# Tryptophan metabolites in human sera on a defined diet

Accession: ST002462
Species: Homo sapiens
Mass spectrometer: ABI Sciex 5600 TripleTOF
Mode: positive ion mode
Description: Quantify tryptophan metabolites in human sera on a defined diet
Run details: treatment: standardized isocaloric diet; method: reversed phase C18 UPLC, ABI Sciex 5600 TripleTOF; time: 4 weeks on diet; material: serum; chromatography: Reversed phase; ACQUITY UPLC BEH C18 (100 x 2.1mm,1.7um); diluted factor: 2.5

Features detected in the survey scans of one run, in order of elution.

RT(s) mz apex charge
980 158.978 6.2e1 -
980 149.106 5.8e1 -
980 313.271 4.9e1 -
982 370.855 4.3e2 -
982 265.279 4.1e2 -
982 250.279 2.6e2 -
982 315.288 1.7e2 -
982 299.292 1.6e2 -
982 308.282 1.1e2 -
982 385.231 1.1e2 -
982 425.858 1.0e2 -
982 242.312 6.7e1 -
982 389.386 5.7e1 -
984 465.413 2.3e2 1
984 333.314 2.2e2 -
984 387.299 1.9e2 -
984 352.397 1.8e2 -
984 239.262 1.4e2 -
984 393.376 1.4e2 2
984 115.103 5.5e1 -
987 475.442 4.7e2 -
987 415.329 4.6e2 1
987 357.333 4.3e2 -
987 340.323 3.6e2 -
987 488.542 2.5e2 1
987 409.318 1.9e2 -
987 417.424 1.8e2 -
987 491.430 1.7e2 -
987 364.802 1.4e2 -
987 376.337 1.4e2 -
987 439.397 1.1e2 -
987 407.319 1.0e2 -
987 372.359 8.7e1 -
987 350.299 8.5e1 -
987 323.181 5.6e1 -
989 268.292 6.6e2 -
989 403.400 4.9e2 -
989 435.324 4.6e2 1
989 165.143 4.6e2 -
989 399.817 3.5e2 1
989 147.130 3.1e2 -
989 385.371 2.3e2 -
989 121.112 1.8e2 -
989 81.076 1.6e2 -
989 91.061 1.5e2 -
989 282.308 1.2e2 -
989 393.805 8.2e1 -
989 56.015 5.4e1 -
989 97.961 4.1e1 -
991 361.367 2.1e2 -
991 304.341 1.1e2 -
991 301.178 8.2e1 -
994 195.121 2.0e2 -
994 405.422 1.7e2 -
994 425.362 8.0e1 -
994 240.261 6.8e1 -
994 282.282 6.1e1 -
994 185.133 5.7e1 -
996 250.205 4.5e2 -
996 226.204 3.6e2 -
996 444.389 3.4e2 -
996 266.202 2.6e2 -
996 303.338 2.5e2 -
996 323.232 2.0e2 -
996 311.292 1.9e2 1
996 211.191 1.7e2 -
996 405.347 1.1e2 -
996 358.330 1.0e2 -
996 239.114 5.9e1 -
998 360.365 5.5e2 -
998 261.249 5.1e2 -
998 385.376 2.2e2 -
998 188.667 2.0e2 -
998 485.444 1.1e2 -
998 345.324 9.5e1 -
998 188.073 6.7e1 -
1001 399.356 5.9e2 1
1001 375.335 3.2e2 -
1001 394.349 2.5e2 -
1001 449.416 2.3e2 -
1001 417.419 1.6e2 -
1001 395.372 1.3e2 -
1001 423.342 7.7e1 -
1003 482.462 3.0e2 -
1003 257.203 2.6e2 -
1003 365.845 9.7e1 -
1003 197.173 8.1e1 -
1003 394.305 7.6e1 -
1005 357.292 4.8e2 1
1005 475.526 4.4e2 -
1005 479.387 3.2e2 -
1005 236.262 3.2e2 -
1005 407.398 3.2e2 -
1005 337.205 2.7e2 -
1005 264.297 2.5e2 -
1005 371.145 2.1e2 -
1005 301.275 1.8e2 -
1005 473.381 1.7e2 -
1005 429.307 1.6e2 -
1005 351.338 1.6e2 -
1005 438.430 1.6e2 -
1005 367.276 1.5e2 -
1005 239.176 1.4e2 -
1005 355.827 1.2e2 -
1005 372.367 1.1e2 -
1005 394.396 1.0e2 -
1005 226.240 9.2e1 -
1007 378.369 1.3e2 -
1007 384.316 1.3e2 -
1012 222.173 3.2e2 -
1012 163.127 1.0e2 -
1014 334.310 6.4e2 1
1014 216.181 6.1e2 -
1014 183.156 4.1e2 -
1014 238.167 3.5e2 -
1014 442.349 6.1e1 -
1017 399.311 4.7e2 -
1017 255.257 3.5e2 -
1017 459.363 1.9e2 -
1017 481.310 1.8e2 -
1017 487.358 1.7e2 -
1017 467.429 1.5e2 -
1017 279.123 9.5e1 -
1017 235.195 7.4e1 -
1017 402.325 5.3e1 -
1019 340.396 4.0e2 -
1019 379.360 7.9e1 -
1019 349.329 6.7e1 -
1019 475.289 6.2e1 -
1019 237.137 5.6e1 -
1019 327.112 4.9e1 -
1021 436.394 6.4e2 1
1021 113.142 6.3e2 1
1021 167.050 3.7e2 -
1021 429.293 2.3e2 -
1021 395.377 1.3e2 -
1021 447.435 1.2e2 -
1021 451.350 1.1e2 -
1021 463.391 1.0e2 -
1021 367.345 9.7e1 -
1021 355.151 9.6e1 -
1021 311.291 9.2e1 -
1021 445.369 7.4e1 -
1021 386.366 7.2e1 -
1021 223.191 6.3e1 -
1024 429.371 2.6e2 -
1024 365.343 2.0e2 -
1024 124.975 1.5e2 -
1024 342.320 1.5e2 -
1024 352.358 1.3e2 -
1024 126.972 1.2e2 -
1024 400.813 1.2e2 -
1024 496.396 1.1e2 -
1024 412.001 1.1e2 -
1024 194.138 5.5e1 -
1024 257.203 5.0e1 -
1024 109.091 4.9e1 -
1024 153.105 4.7e1 -
1024 362.337 4.5e1 -
1026 186.077 2.5e2 1
1026 277.249 2.4e2 -
1026 425.338 1.8e2 -
1026 358.176 1.8e2 -
1026 150.142 1.6e2 -
1026 317.141 1.4e2 -
1026 220.203 1.4e2 -
1026 273.198 1.3e2 -
1026 480.386 1.3e2 -
1026 357.841 1.1e2 -
1026 423.373 1.0e2 -
1026 405.422 8.7e1 -
1026 234.118 8.3e1 -
1026 374.243 8.2e1 -
1026 282.286 8.2e1 -
1026 334.149 5.9e1 -
1028 280.295 5.5e2 -
1028 351.290 2.3e2 -
1028 98.969 1.6e2 -
1028 341.131 1.3e2 -
1028 226.205 9.8e1 -
1028 430.296 8.3e1 -
1028 215.148 7.7e1 -
1028 442.356 6.1e1 -
1028 221.140 5.6e1 -
1028 165.106 4.2e1 -
1028 309.238 4.0e1 -
1030 451.432 2.0e2 -
1030 383.340 1.6e2 -
1030 409.432 1.3e2 -
1030 445.421 1.3e2 -
1030 482.463 8.2e1 -
1030 341.340 8.2e1 -
1030 204.107 5.2e1 -
1033 53.016 2.9e2 -
1033 250.205 1.2e2 -
1033 301.175 1.0e2 -
1033 220.135 9.7e1 -
1033 188.074 7.6e1 -
1033 171.116 6.9e1 -
1033 91.061 6.4e1 -
